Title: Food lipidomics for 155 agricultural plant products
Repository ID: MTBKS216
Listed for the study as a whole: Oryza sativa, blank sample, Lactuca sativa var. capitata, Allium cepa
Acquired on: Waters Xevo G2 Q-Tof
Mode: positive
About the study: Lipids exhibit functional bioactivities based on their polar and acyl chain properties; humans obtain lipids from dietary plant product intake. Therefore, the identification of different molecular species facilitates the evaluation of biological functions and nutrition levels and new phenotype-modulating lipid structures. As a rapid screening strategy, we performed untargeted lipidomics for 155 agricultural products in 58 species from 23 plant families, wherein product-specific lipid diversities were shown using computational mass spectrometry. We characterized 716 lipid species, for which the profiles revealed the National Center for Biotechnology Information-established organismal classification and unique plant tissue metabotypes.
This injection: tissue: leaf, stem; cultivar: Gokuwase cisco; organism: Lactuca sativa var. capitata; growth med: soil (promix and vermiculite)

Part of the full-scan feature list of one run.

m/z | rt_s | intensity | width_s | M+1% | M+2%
778.5340 | 182 | 5.6e2 | 11 | - | -
184.0672 | 182 | 5.4e2 | 10 | - | -
509.3552 | 182 | 3.5e2 | 6 | - | -
491.3511 | 183 | 1.4e3 | 5 | - | -
420.7682 | 183 | 1.2e3 | 10 | 62 | -
350.2639 | 183 | 1.1e3 | 7 | - | -
432.7908 | 183 | 5.8e2 | 11 | - | -
343.2640 | 184 | 5.1e2 | 7 | - | -
854.5832 | 184 | 3.9e2 | 8 | - | -
343.2731 | 186 | 1.2e3 | 8 | - | -
188.9592 | 186 | 7.7e2 | 14 | - | -
830.5691 | 186 | 7.1e2 | 9 | - | -
685.5404 | 186 | 6.5e2 | 6 | - | -
569.4258 | 186 | 6.4e2 | 8 | - | -
449.3280 | 186 | 5.5e2 | 13 | - | -
342.2698 | 186 | 4.2e2 | 9 | - | -
1002.6165 | 186 | 3.8e2 | 11 | - | -
443.7947 | 186 | 3.5e2 | 6 | - | -
521.3607 | 186 | 2.8e2 | 10 | - | -
181.1216 | 188 | 1.5e3 | 12 | - | -
261.1489 | 188 | 1.1e3 | 7 | - | -
191.0717 | 188 | 1.0e3 | 8 | - | -
190.9573 | 188 | 8.1e2 | 25 | - | -
832.5708 | 188 | 4.6e2 | 8 | - | -
770.5446 | 188 | 3.7e2 | 13 | - | -
736.4969 | 190 | 8.2e2 | 9 | - | -
756.5207 | 190 | 8.1e2 | 8 | 53 | -
801.5331 | 190 | 5.9e2 | 20 | - | -
333.2554 | 190 | 4.4e2 | 10 | - | -
613.4752 | 191 | 6.0e2 | 16 | - | -
985.6595 | 191 | 4.5e2 | 9 | - | -
171.1462 | 191 | 3.5e2 | 15 | - | -
690.5229 | 191 | 2.9e2 | 14 | - | -
408.7698 | 192 | 1.1e3 | 7 | 48 | -
884.6009 | 192 | 1.1e3 | 7 | - | -
843.5740 | 192 | 8.6e2 | 7 | - | -
771.5323 | 192 | 7.0e2 | 12 | - | -
712.4893 | 192 | 5.8e2 | 14 | - | -
190.9605 | 192 | 5.5e2 | 6 | - | -
611.4782 | 192 | 5.4e2 | 14 | - | -
792.5437 | 192 | 5.2e2 | 12 | - | -
612.4628 | 192 | 3.9e2 | 7 | - | -
829.5223 | 193 | 1.3e3 | 5 | 64 | -
847.5762 | 193 | 1.2e3 | 6 | - | -
331.2711 | 193 | 1.2e3 | 9 | - | -
322.2676 | 193 | 8.5e2 | 6 | - | -
799.5548 | 193 | 8.0e2 | 18 | - | -
149.9289 | 193 | 7.9e2 | 10 | - | -
825.5701 | 193 | 7.4e2 | 13 | - | -
463.3777 | 193 | 4.0e2 | 15 | - | -
181.1251 | 195 | 1.2e3 | 8 | - | -
845.5295 | 195 | 9.9e2 | 6 | - | -
783.5159 | 195 | 9.7e2 | 6 | - | -
441.7990 | 195 | 9.0e2 | 7 | - | -
777.5275 | 195 | 8.2e2 | 6 | - | -
846.5773 | 195 | 4.4e2 | 18 | - | -
928.5836 | 196 | 6.4e2 | 7 | - | -
804.5477 | 196 | 5.6e2 | 8 | - | -
147.9344 | 196 | 5.3e2 | 17 | - | -
170.1244 | 196 | 5.2e2 | 6 | - | -
423.3026 | 197 | 1.5e3 | 8 | - | -
828.6062 | 197 | 1.3e3 | 13 | - | -
775.5655 | 197 | 8.4e2 | 10 | - | -
429.3714 | 197 | 7.7e2 | 10 | - | -
1009.6362 | 197 | 6.6e2 | 9 | - | -
149.9318 | 197 | 6.0e2 | 31 | - | -
986.6509 | 197 | 4.3e2 | 8 | - | -
549.4131 | 197 | 3.7e2 | 8 | - | -
815.5494 | 197 | 3.0e2 | 8 | - | -
720.4971 | 198 | 1.5e3 | 4 | - | -
817.5489 | 198 | 7.9e2 | 8 | - | -
775.5112 | 198 | 5.9e2 | 8 | - | -
335.2555 | 198 | 5.6e2 | 10 | - | -
829.5875 | 198 | 4.8e2 | 22 | - | -
811.5643 | 199 | 1.4e3 | 24 | - | -
389.1309 | 199 | 1.1e3 | 3 | - | -
816.5574 | 199 | 1.0e3 | 20 | - | -
304.2625 | 199 | 7.5e2 | 6 | - | -
613.4542 | 199 | 5.0e2 | 8 | - | -
817.5318 | 199 | 5.0e2 | 8 | - | -
793.5526 | 199 | 3.5e2 | 6 | - | -
730.4964 | 200 | 6.5e2 | 6 | - | -
777.5827 | 200 | 3.1e2 | 4 | - | -
734.4922 | 201 | 1.0e3 | 8 | 27 | -
781.5369 | 202 | 5.9e2 | 9 | - | -
714.5072 | 205 | 1.4e3 | 11 | - | -
971.5600 | 205 | 1.3e3 | 6 | - | -
587.4420 | 205 | 9.1e2 | 11 | - | -
279.1629 | 205 | 5.2e2 | 10 | - | -
171.1504 | 205 | 3.0e2 | 11 | - | -
338.2862 | 206 | 8.8e2 | 5 | - | -
322.7693 | 206 | 5.9e2 | 9 | - | -
283.2052 | 207 | 1.4e3 | 13 | - | -
201.1618 | 207 | 1.2e3 | 11 | - | -
351.2683 | 207 | 1.1e3 | 8 | - | -
189.1647 | 207 | 7.1e2 | 14 | - | -
133.1018 | 207 | 5.2e2 | 9 | - | -
121.1017 | 207 | 3.9e2 | 7 | - | -
757.5359 | 209 | 1.4e3 | 14 | - | -
347.2725 | 209 | 1.2e3 | 9 | - | -
758.5735 | 209 | 3.7e2 | 13 | - | -
147.9360 | 212 | 4.9e2 | 11 | - | -
822.5513 | 214 | 6.8e2 | 24 | - | -
832.5777 | 214 | 6.6e2 | 12 | - | -
803.5399 | 216 | 1.4e3 | 11 | - | -
832.5545 | 216 | 8.5e2 | 10 | - | -
851.5828 | 216 | 4.7e2 | 17 | - | -
1482.9923 | 218 | 1.4e3 | 6 | 49 | -
147.9309 | 218 | 7.0e2 | 37 | - | -
712.5016 | 220 | 1.4e3 | 9 | - | -
559.4714 | 220 | 1.1e3 | 8 | - | -
1551.0421 | 220 | 1.1e3 | 15 | - | -
716.5180 | 220 | 6.3e2 | 11 | - | -
798.5333 | 220 | 3.2e2 | 13 | - | -
175.1511 | 222 | 8.4e2 | 11 | - | -
1517.0132 | 231 | 6.6e2 | 17 | - | -
751.5262 | 233 | 1.5e3 | 15 | - | -
1402.0589 | 233 | 8.4e2 | 13 | - | -
1530.0902 | 238 | 1.4e3 | 19 | - | -
1501.0971 | 238 | 1.3e3 | 11 | - | -
757.7035 | 238 | 6.5e2 | 15 | - | -
841.6132 | 242 | 1.1e3 | 13 | - | -
553.4468 | 242 | 6.9e2 | 17 | - | -
334.2700 | 244 | 9.0e2 | 15 | - | -
413.7979 | 246 | 8.8e2 | 10 | - | -
1509.1051 | 246 | 3.9e2 | 13 | - | -
1529.1222 | 248 | 1.1e3 | 7 | - | -
720.5454 | 250 | 1.5e3 | 9 | - | -
1564.1603 | 253 | 1.2e3 | 17 | - | -
905.5749 | 253 | 3.9e2 | 15 | - | -
740.5131 | 255 | 1.3e3 | 13 | - | -
1521.1181 | 255 | 1.0e3 | 24 | - | -
392.7733 | 255 | 9.9e2 | 17 | - | -
949.5856 | 255 | 8.8e2 | 13 | - | -
689.4922 | 257 | 1.5e3 | 15 | - | -
322.2674 | 257 | 9.9e2 | 11 | - | -
1546.1695 | 257 | 5.6e2 | 10 | - | -
1484.0566 | 257 | 5.6e2 | 17 | - | -
552.5054 | 257 | 5.4e2 | 8 | - | -
567.4103 | 257 | 4.4e2 | 17 | - | -
824.6171 | 259 | 1.3e3 | 6 | - | -
688.4851 | 259 | 5.8e2 | 13 | - | -
711.4886 | 259 | 4.6e2 | 9 | - | -
827.5948 | 261 | 1.4e3 | 9 | - | -
939.5174 | 261 | 9.6e2 | 13 | - | -
972.6831 | 261 | 9.3e2 | 11 | 43 | -
949.5718 | 261 | 3.8e2 | 20 | - | -
601.4219 | 261 | 2.9e2 | 19 | - | -
966.5788 | 268 | 1.0e3 | 12 | - | -
606.4995 | 268 | 6.2e2 | 20 | - | -
827.6374 | 268 | 6.0e2 | 12 | - | -
759.8444 | 268 | 4.4e2 | 19 | - | -
922.5009 | 270 | 1.1e3 | 8 | - | -
966.6126 | 270 | 7.5e2 | 18 | - | -
761.7056 | 270 | 3.2e2 | 12 | - | -
553.4401 | 272 | 8.7e2 | 10 | - | -
575.5056 | 272 | 6.0e2 | 13 | - | -
747.5857 | 272 | 4.5e2 | 8 | - | -
716.5131 | 274 | 1.2e3 | 10 | - | -
760.4543 | 274 | 7.0e2 | 8 | - | -
760.6897 | 274 | 7.0e2 | 12 | - | -
704.5152 | 274 | 6.2e2 | 11 | - | -
979.5892 | 274 | 2.9e2 | 22 | - | -
405.3723 | 276 | 1.2e3 | 10 | - | -
938.7132 | 276 | 8.1e2 | 13 | - | -
597.4641 | 276 | 7.0e2 | 11 | - | -
754.5352 | 276 | 3.8e2 | 11 | - | -
606.5239 | 276 | 3.4e2 | 18 | - | -
598.4910 | 277 | 1.4e3 | 6 | - | -
714.5251 | 277 | 4.6e2 | 34 | - | -
917.5594 | 277 | 4.6e2 | 15 | - | -
996.6622 | 277 | 4.4e2 | 7 | - | -
809.5744 | 280 | 1.1e3 | 13 | - | -
945.5762 | 280 | 1.1e3 | 9 | - | -
339.2873 | 280 | 8.7e2 | 13 | - | -
891.5703 | 280 | 4.3e2 | 11 | - | -
918.5803 | 280 | 3.2e2 | 17 | - | -
910.6938 | 281 | 3.2e2 | 11 | - | -
886.5456 | 283 | 1.1e3 | 13 | - | -
814.5435 | 283 | 6.0e2 | 11 | 50 | -
793.5747 | 283 | 3.6e2 | 11 | - | -
867.6493 | 283 | 3.2e2 | 13 | - | -
919.5332 | 283 | 3.1e2 | 23 | - | -
704.5213 | 285 | 6.7e2 | 24 | - | -
622.5411 | 287 | 1.3e3 | 10 | - | -
817.5672 | 287 | 7.0e2 | 25 | - | -
601.4261 | 287 | 4.9e2 | 11 | - | -
838.6374 | 289 | 1.4e3 | 8 | 81 | -
819.6533 | 289 | 1.0e3 | 12 | - | -
844.6894 | 289 | 9.4e2 | 8 | - | -
190.9579 | 289 | 6.8e2 | 18 | - | -
648.5520 | 289 | 6.2e2 | 11 | - | -
147.9286 | 289 | 6.0e2 | 14 | - | -
631.5673 | 289 | 5.9e2 | 11 | - | -
170.1272 | 289 | 5.8e2 | 14 | - | -
748.6228 | 289 | 4.9e2 | 19 | - | -
597.4750 | 289 | 4.7e2 | 17 | - | -
991.7105 | 291 | 1.2e3 | 6 | - | -
826.6467 | 291 | 8.4e2 | 13 | - | -
747.6097 | 291 | 7.6e2 | 14 | - | -
